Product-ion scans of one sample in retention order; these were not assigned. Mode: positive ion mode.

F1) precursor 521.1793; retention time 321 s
big peaks [>40%]: 521.1794. mid-size peaks [10-40%]: 177.0552, 84.0811. small peaks [<10%]: 86.0966, 67.0545, 81.0701, 345.1466, 91.0546, 330.2733, 95.0855, 57.9086, 119.0854, 121.0653, 131.0404, 70.0653, 107.0022, 56.8986.

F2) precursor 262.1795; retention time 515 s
big peaks [>40%]: 262.1793. mid-size peaks [10-40%]: 58.0652, 57.0700. small peaks [<10%]: 141.1429, 129.0296.

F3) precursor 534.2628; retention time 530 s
big peaks [>40%]: 534.2615, 461.2344. mid-size peaks [10-40%]: 433.2385, 447.2144. small peaks [<10%]: 519.2388, 418.2133, 417.2050, 383.1168, 290.8994, 443.2817, 475.4098, 231.0844, 58.9465.

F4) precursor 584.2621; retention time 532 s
big peaks [>40%]: 299.1383, 286.1306. mid-size peaks [10-40%]: 584.2595, 227.1173, 271.1432, 224.1069, 225.1024. small peaks [<10%]: 213.1017, 269.1032, 212.1302, 239.1163, 253.1329, 210.0906, 285.1212, 297.1241, 245.0876, 347.7358, 271.1683, 211.0871, 64.8870.

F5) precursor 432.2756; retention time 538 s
big peaks [>40%]: 417.2519. mid-size peaks [10-40%]: 105.0695, 151.0742, 202.1221. small peaks [<10%]: 414.3475, 121.0643, 201.1140, 150.0673, 119.0851, 216.1026, 93.0691, 186.0784, 173.0827, 122.0714, 174.0929, 95.0852, 59.9680.

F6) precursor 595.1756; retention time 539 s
big peaks [>40%]: 595.1766, 494.1524. mid-size peaks [10-40%]: 479.1246. small peaks [<10%]: 464.1052, 380.0638, 178.1630, 239.0428, 222.9234, 204.2613, 263.1641, 109.9496, 79.1120, 208.9104.

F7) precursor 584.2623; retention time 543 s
big peaks [>40%]: 299.1380. mid-size peaks [10-40%]: 286.1302, 584.2594, 211.0864, 227.1167, 225.1010. small peaks [<10%]: 271.1428, 271.1072, 239.1169, 212.1304, 297.1233, 224.1060, 240.1252, 199.0852, 269.1042, 211.1221, 299.1731, 285.1211, 213.1003, 284.1140, 226.1102, 81.0695.

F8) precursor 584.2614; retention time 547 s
big peaks [>40%]: 299.1382, 286.1302. mid-size peaks [10-40%]: 584.2621, 211.0856, 227.1165, 271.1425, 225.1017, 271.1071, 239.1158. small peaks [<10%]: 213.1017, 212.1305, 210.0906, 224.1057, 397.9265, 199.1215, 211.1204, 285.1237, 416.1220, 119.0854, 79.0539, 84.9800.

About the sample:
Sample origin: Mus musculus
Acquired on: Q Exactive
Study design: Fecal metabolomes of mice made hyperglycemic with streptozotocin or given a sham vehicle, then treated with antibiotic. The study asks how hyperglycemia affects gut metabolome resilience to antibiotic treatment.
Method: Q Exactive
Strain: C57BL/6J
Material: feces
Project: Hyperglycemic Gut Antibiotic Resilience
